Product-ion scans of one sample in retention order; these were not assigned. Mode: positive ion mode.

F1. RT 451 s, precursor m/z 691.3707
228.987	22
239.086	29
265.099	41
549.492	22
571.418	270
572.420	75
573.431	41
611.404	23
688.527	35
691.368	999

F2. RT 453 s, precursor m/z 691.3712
195.060	63
265.105	46
571.417	199
572.425	107
573.423	54
587.417	43
611.470	139
612.476	55
689.464	52
691.366	999

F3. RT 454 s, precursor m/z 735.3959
173.153	84
379.318	248
380.316	95
615.442	322
616.441	150
633.464	87
634.452	100
656.512	82
733.475	92
735.393	999

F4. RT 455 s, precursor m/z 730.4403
127.082	49
279.148	57
301.212	63
389.243	57
615.448	122
633.454	999
634.456	333
635.462	91
694.517	61
727.432	51

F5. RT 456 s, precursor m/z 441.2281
111.082	56
142.941	48
188.127	143
261.187	55
315.166	45
401.129	51
401.300	77
423.358	88
439.319	106
441.226	999

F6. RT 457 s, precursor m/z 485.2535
142.937	116
313.276	93
331.328	54
337.787	54
438.294	54
441.228	54
442.226	64
482.368	86
483.365	62
485.253	999

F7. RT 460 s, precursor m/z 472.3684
117.068	213
121.103	250
131.069	222
277.150	389
425.341	231
433.348	361
453.337	416
455.313	222
469.326	277
472.368	999

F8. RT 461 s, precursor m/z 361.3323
105.033	233
111.118	144
141.115	67
151.097	306
152.101	131
163.076	999
164.079	188
179.095	70
250.257	67
338.281	89

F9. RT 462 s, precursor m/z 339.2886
105.034	73
125.971	56
150.979	67
189.010	67
199.030	71
209.144	51
289.003	53
321.211	73
337.104	347
339.286	999

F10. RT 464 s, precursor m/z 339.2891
116.986	144
149.135	155
167.155	155
181.016	138
184.173	185
279.238	150
296.254	138
297.319	144
337.104	999
339.287	873

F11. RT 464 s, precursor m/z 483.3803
95.085	97
102.068	82
121.068	89
241.782	115
339.210	123
440.134	141
441.137	93
460.286	85
481.361	999
483.379	799

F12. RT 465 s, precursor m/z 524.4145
109.102	309
205.112	535
283.174	464
311.164	345
479.396	749
480.391	452
489.364	321
521.349	654
522.353	380
524.415	999

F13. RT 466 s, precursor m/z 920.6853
319.937	246
321.930	267
433.944	349
453.950	274
454.931	272
545.956	325
565.961	488
657.974	237
677.975	999
789.989	993

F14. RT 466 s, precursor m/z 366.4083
182.114	252
243.097	212
265.022	192
291.276	212
298.898	192
324.334	192
339.215	373
364.039	192
364.320	202
366.410	999

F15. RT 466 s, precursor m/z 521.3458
125.098	91
227.129	172
228.133	126
245.134	206
246.139	91
313.272	193
479.393	74
483.363	230
484.368	176
521.346	999

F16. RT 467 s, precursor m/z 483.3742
141.115	69
227.128	91
239.150	85
239.235	99
245.026	67
268.001	72
435.374	69
465.357	72
481.365	557
483.371	999

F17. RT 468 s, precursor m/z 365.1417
119.083	759
125.098	759
152.105	799
227.059	999
243.109	839
303.037	959
339.228	519

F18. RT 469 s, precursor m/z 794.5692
185.996	64
323.264	61
368.204	64
381.100	61
466.272	64
790.615	265
791.625	121
792.508	64
792.615	75
794.567	999

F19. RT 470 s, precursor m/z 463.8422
173.156	175
214.157	158
225.041	179
301.223	151
383.313	999
384.319	130
452.846	130
455.331	354
455.833	117
463.843	192

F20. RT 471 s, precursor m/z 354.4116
99.065	69
133.103	81
156.989	78
295.283	91
313.290	103
316.233	81
321.202	75
331.300	165
335.299	103
354.411	999

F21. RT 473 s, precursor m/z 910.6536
115.112	52
209.124	52
213.114	52
493.314	67
496.348	57
531.779	55
907.622	82
908.619	80
908.656	90
910.653	999

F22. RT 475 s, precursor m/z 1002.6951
129.058	79
147.045	79
181.996	90
255.270	83
311.294	999
311.358	83
312.294	208
502.337	94
529.279	118
1002.692	858

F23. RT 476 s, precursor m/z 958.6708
109.067	96
171.140	160
227.204	294
311.294	999
312.298	144
465.337	102
529.280	105
941.654	96
956.653	214
958.666	759

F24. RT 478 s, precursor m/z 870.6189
311.294	999
312.299	180
355.056	80
368.413	88
431.250	71
828.494	74
853.590	168
868.582	82
868.638	80
870.611	742

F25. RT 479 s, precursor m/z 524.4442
133.086	189
145.103	77
177.112	224
283.175	247
284.176	87
313.310	72
491.366	80
507.425	999
508.429	527
524.450	511

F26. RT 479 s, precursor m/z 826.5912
130.072	69
185.050	69
231.191	85
311.294	999
312.298	193
368.438	69
494.352	72
577.305	69
809.562	300
826.587	800

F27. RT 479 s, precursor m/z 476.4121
107.084	128
133.087	328
149.134	112
177.113	178
193.153	137
221.140	172
239.152	262
428.357	200
441.365	94
463.399	999

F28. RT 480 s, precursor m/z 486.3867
115.112	306
123.091	201
173.150	306
175.131	201
217.153	201
238.884	185
257.926	226
311.295	201
483.361	193
486.387	999

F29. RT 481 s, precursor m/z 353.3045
95.031	55
102.092	58
135.120	64
225.170	58
251.129	58
315.286	58
332.309	90
351.196	58
353.304	999

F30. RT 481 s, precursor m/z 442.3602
97.100	112
107.083	135
109.104	129
133.096	129
171.118	152
185.128	135
237.157	124
340.783	140
420.497	135
442.355	999

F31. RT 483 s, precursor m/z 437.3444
173.131	116
209.136	100
215.145	73
243.956	73
251.146	67
253.197	67
401.326	78
419.344	86
419.379	127
437.339	999

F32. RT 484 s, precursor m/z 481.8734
115.113	650
173.153	999
175.135	230
214.153	189
231.195	600
233.176	189
269.719	201
289.239	316
298.745	259
479.353	230

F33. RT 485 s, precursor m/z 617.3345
117.096	80
133.087	56
142.936	73
161.093	56
220.077	56
362.262	51
497.379	148
538.456	51
598.437	51
617.328	999

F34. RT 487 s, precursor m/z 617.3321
142.942	138
240.081	81
283.262	118
391.325	91
397.384	88
405.293	111
425.333	122
497.384	196
513.375	132
617.328	999

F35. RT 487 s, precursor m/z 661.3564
142.938	175
161.080	90
195.059	96
287.152	81
314.309	81
321.148	84
541.403	346
542.402	93
581.393	150
661.358	999

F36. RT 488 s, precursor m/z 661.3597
142.939	63
221.077	54
235.132	47
239.086	46
541.406	109
542.406	68
557.396	54
581.402	44
659.468	54
661.357	999

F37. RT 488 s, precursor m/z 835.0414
133.086	105
199.167	88
227.201	999
228.206	338
255.233	88
283.264	79
288.159	88
832.560	454
833.068	325
835.038	404

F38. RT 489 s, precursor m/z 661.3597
265.101	50
283.114	36
337.102	39
467.367	36
541.404	131
542.409	82
557.400	44
653.438	86
659.467	145
661.357	999

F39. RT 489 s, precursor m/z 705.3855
186.079	56
240.158	59
243.119	68
281.265	61
361.269	66
365.133	61
585.431	219
603.448	61
703.519	66
705.385	999

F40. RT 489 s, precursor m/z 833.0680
177.111	92
183.180	85
227.200	999
228.204	225
255.231	80
437.237	78
735.528	82
824.050	80
829.522	73
833.069	587

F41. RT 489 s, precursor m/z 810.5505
133.086	141
177.115	89
199.170	63
227.200	999
228.204	206
243.124	78
255.231	74
283.263	85
808.623	70
810.550	378

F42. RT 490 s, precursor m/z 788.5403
227.201	999
228.207	106
255.228	78
309.280	87
631.337	64
691.497	207
692.499	172
785.507	64
786.538	73
788.535	489

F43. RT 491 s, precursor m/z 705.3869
117.091	16
195.066	17
239.085	31
309.123	21
585.432	169
586.437	61
604.445	17
605.449	30
625.488	17
705.384	999

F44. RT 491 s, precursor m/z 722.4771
145.000	104
227.200	230
625.479	184
626.514	161
642.517	999
643.519	569
644.512	108
644.541	146
647.474	165
719.499	165

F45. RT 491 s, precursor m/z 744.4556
115.111	58
117.087	87
173.157	104
227.201	114
231.199	54
243.171	63
629.466	105
647.471	999
648.474	335
649.471	172

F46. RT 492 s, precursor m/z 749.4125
173.152	70
227.200	132
298.740	66
629.459	288
630.462	185
631.463	67
647.474	74
648.473	121
649.482	72
749.408	999

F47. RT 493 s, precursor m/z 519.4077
115.110	154
173.153	350
233.173	220
269.718	236
510.893	999
511.393	674
511.894	245
513.368	477
513.875	181
519.406	614

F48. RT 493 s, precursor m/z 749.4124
115.113	83
117.093	73
173.153	98
227.203	217
228.202	93
629.459	428
630.462	182
738.472	126
747.484	99
749.407	999

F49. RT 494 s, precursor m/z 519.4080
115.112	266
173.153	373
214.157	140
269.720	171
510.891	999
511.395	572
511.893	216
513.370	333
513.868	160
519.406	578

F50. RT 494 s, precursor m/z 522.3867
173.155	427
510.890	646
511.391	477
511.894	247
513.373	470
513.868	217
514.375	197
519.403	432
519.902	377
522.384	999

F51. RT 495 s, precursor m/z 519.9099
115.113	158
117.092	150
173.154	375
231.195	151
510.892	999
511.393	748
511.898	157
513.367	398
513.872	256
519.908	240

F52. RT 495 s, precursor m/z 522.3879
115.113	298
173.154	388
510.893	639
511.393	887
513.373	795
513.868	338
514.374	308
519.408	438
519.907	348
522.385	999

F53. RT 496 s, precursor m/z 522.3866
173.155	413
510.891	999
511.393	534
511.895	374
513.370	698
513.872	496
519.405	564
519.908	615
520.407	305
522.387	995

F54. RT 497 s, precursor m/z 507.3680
115.114	142
169.002	108
173.158	270
191.182	142
233.171	112
272.250	137
273.260	162
485.808	146
505.385	137
507.364	999

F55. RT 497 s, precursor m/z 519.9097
115.113	231
173.154	451
231.196	163
232.203	145
510.892	999
511.395	691
511.897	387
513.371	457
513.869	188
519.907	519

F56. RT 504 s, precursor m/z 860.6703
107.085	64
133.086	132
150.135	58
171.139	58
177.114	58
227.204	85
467.381	72
539.864	61
843.644	72
860.665	999

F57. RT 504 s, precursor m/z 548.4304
117.092	117
165.089	109
175.133	109
327.770	109
539.915	999
540.413	345
540.912	189
541.421	157
542.390	189
548.428	813

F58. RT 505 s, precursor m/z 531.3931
112.087	113
117.092	123
141.115	999
142.113	103
175.137	193
176.135	103
217.125	83
231.145	83
233.177	113
285.193	97

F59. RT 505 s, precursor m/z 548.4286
115.113	132
117.092	105
173.153	170
231.195	191
539.915	695
540.416	400
540.919	184
542.390	238
542.890	113
548.428	999

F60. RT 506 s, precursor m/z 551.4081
173.154	315
231.197	250
539.912	588
540.414	594
542.391	588
542.892	224
548.427	712
548.927	698
549.429	771
551.405	999

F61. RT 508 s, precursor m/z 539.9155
115.111	666
117.092	267
173.154	955
214.155	285
231.197	622
233.177	582
269.721	706
270.223	263
272.197	337
539.912	999

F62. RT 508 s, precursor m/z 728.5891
99.079	62
133.087	55
177.113	80
337.111	135
392.257	58
464.810	62
643.409	62
711.563	308
712.558	151
728.590	999

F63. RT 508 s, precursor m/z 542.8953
115.113	785
117.092	253
173.155	999
231.194	339
233.173	350
301.217	350
539.913	528
540.415	653
540.916	375
542.889	275

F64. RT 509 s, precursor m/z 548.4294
115.112	154
173.154	270
231.196	100
269.719	95
539.914	884
540.415	417
540.917	153
542.392	211
542.892	131
548.427	999

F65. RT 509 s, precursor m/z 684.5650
105.072	61
177.113	83
283.179	70
296.223	68
301.209	61
415.257	92
667.532	299
668.531	131
669.533	85
684.561	999

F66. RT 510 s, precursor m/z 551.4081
173.153	484
539.911	481
540.413	498
540.918	286
542.387	504
542.892	225
548.424	441
548.928	561
549.429	302
551.406	999

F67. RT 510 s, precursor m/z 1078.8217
115.112	30
149.091	30
173.156	43
233.176	47
267.155	31
347.284	28
945.609	31
1061.795	35
1076.995	30
1078.819	999

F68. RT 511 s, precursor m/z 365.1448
151.094	904
201.165	951
295.300	951
313.097	999

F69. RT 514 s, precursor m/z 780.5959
117.091	114
173.156	309
227.196	187
233.171	153
271.199	103
327.755	156
337.108	412
338.103	137
465.371	153
780.592	999

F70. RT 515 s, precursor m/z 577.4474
115.111	134
173.154	189
298.736	175
568.936	546
569.433	390
569.945	260
571.411	264
571.908	215
575.425	182
577.448	999

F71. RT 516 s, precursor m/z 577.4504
115.113	83
117.092	67
173.153	76
231.194	110
568.934	321
569.437	193
569.936	104
571.410	80
571.911	70
577.449	999

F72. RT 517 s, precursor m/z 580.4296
173.154	293
568.934	259
569.437	508
569.940	238
571.407	251
571.909	211
577.443	685
577.950	854
578.451	563
580.429	999

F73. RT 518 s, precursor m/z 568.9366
115.110	279
117.091	286
173.154	659
214.159	222
231.194	559
233.174	390
243.179	261
269.719	566
301.221	344
568.934	999

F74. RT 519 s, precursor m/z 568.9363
115.113	325
173.154	756
231.197	389
233.172	206
241.199	240
269.719	362
298.740	360
356.780	198
405.320	226
568.935	999

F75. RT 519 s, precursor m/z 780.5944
115.111	106
117.092	90
173.153	125
227.200	151
231.196	93
233.175	106
255.231	118
429.272	66
778.910	63
780.593	999

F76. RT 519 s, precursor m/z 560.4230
117.089	150
173.154	999
175.134	304
176.132	150
231.195	210
233.179	150
234.178	169
349.258	210
407.296	180
465.341	188

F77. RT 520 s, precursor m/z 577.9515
115.112	152
117.091	139
173.154	211
231.197	96
298.740	88
568.935	518
569.436	329
569.934	193
571.412	152
577.949	999

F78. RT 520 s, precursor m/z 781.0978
115.112	122
117.091	100
173.153	147
175.133	92
227.201	246
228.205	98
231.197	127
255.233	145
365.137	85
781.095	999

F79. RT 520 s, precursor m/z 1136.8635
140.063	43
152.910	47
301.209	45
401.290	49
526.094	47
563.397	49
963.842	49
1059.817	47
1095.780	52
1136.863	999

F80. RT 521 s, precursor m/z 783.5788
115.113	92
117.090	92
173.156	177
227.201	185
255.232	174
780.534	220
780.592	726
781.092	999
781.596	672
783.573	805

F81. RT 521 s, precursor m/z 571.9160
115.112	520
117.091	406
173.155	999
233.175	414
243.178	437
272.195	494
552.490	361
568.935	680
569.435	638
571.914	418

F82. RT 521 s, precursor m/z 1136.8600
115.110	72
135.117	72
159.135	72
231.197	104
233.166	79
278.292	72
310.271	79
323.300	75
463.388	97
1136.859	999

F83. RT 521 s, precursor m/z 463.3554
105.071	130
107.084	202
113.096	125
241.204	106
257.224	106
257.256	110
271.238	110
381.315	106
461.349	130
463.356	999

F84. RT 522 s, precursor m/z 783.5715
115.111	166
173.154	273
227.200	167
233.173	100
255.234	135
365.138	94
780.592	740
781.095	999
781.596	478
783.575	650

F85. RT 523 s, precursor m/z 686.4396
206.193	103
309.279	107
310.223	133
328.108	99
525.416	111
633.512	99
665.463	141
666.454	107
683.481	107
686.437	999

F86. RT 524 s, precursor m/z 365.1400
149.030	739
156.180	825
227.140	869
243.110	999
286.181	825

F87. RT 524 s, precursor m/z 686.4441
109.101	114
143.070	94
184.105	102
231.194	98
265.128	106
299.060	98
327.085	98
341.289	110
591.425	98
686.442	999

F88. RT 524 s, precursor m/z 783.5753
115.112	127
117.093	138
173.153	187
233.175	67
255.230	85
365.135	80
780.595	999
781.095	882
781.596	609
783.575	618

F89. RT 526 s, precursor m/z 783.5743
115.113	80
117.091	61
173.152	153
175.134	55
233.174	58
365.132	77
780.595	738
781.095	999
781.597	354
783.573	575

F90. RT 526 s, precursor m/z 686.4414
113.135	119
115.110	135
155.103	119
159.118	202
211.204	129
242.973	129
387.257	135
645.463	124
665.460	150
686.440	999

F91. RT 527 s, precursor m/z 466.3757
133.101	49
195.145	54
212.779	49
228.960	47
239.145	47
311.860	51
338.163	51
414.926	54
421.366	51
466.370	999

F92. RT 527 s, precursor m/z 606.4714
117.090	103
173.152	135
231.196	108
233.172	90
597.951	215
598.126	80
598.456	130
600.426	118
600.929	95
606.469	999

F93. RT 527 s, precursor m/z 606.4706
115.115	64
117.092	60
173.154	130
597.959	431
598.454	153
598.961	87
599.452	65
600.432	84
601.437	68
606.469	999

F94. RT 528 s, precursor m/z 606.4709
115.113	59
117.091	62
173.154	136
233.173	53
269.715	45
298.744	49
597.954	217
598.455	133
598.958	69
606.468	999

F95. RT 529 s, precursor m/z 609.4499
173.154	255
423.364	388
597.951	239
598.461	227
598.956	203
600.430	173
606.468	999
606.971	889
607.474	552
609.448	995

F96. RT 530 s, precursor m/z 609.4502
115.113	125
173.154	201
423.360	193
597.954	291
598.458	255
600.434	130
606.470	886
606.971	980
607.471	426
609.449	999

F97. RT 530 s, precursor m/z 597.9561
115.111	449
117.091	291
141.113	749
173.152	959
214.156	271
231.196	415
233.175	245
269.721	515
298.740	429
597.956	999

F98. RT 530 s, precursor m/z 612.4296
423.363	215
424.364	125
600.432	108
600.934	141
601.431	90
608.946	936
609.448	999
609.950	904
610.447	223
612.429	392

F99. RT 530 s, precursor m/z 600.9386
115.112	306
141.114	999
173.154	804
231.195	381
233.173	296
269.719	364
270.225	322
597.959	618
598.460	335
598.956	296

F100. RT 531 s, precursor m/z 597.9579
115.112	157
141.114	197
173.155	497
231.195	235
233.175	199
269.720	180
298.738	112
327.762	137
356.779	124
597.956	999

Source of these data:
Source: Homo sapiens
Acquired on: maXis
Study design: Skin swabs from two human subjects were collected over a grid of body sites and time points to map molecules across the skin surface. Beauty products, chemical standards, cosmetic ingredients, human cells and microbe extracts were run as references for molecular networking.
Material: skin swab
Study: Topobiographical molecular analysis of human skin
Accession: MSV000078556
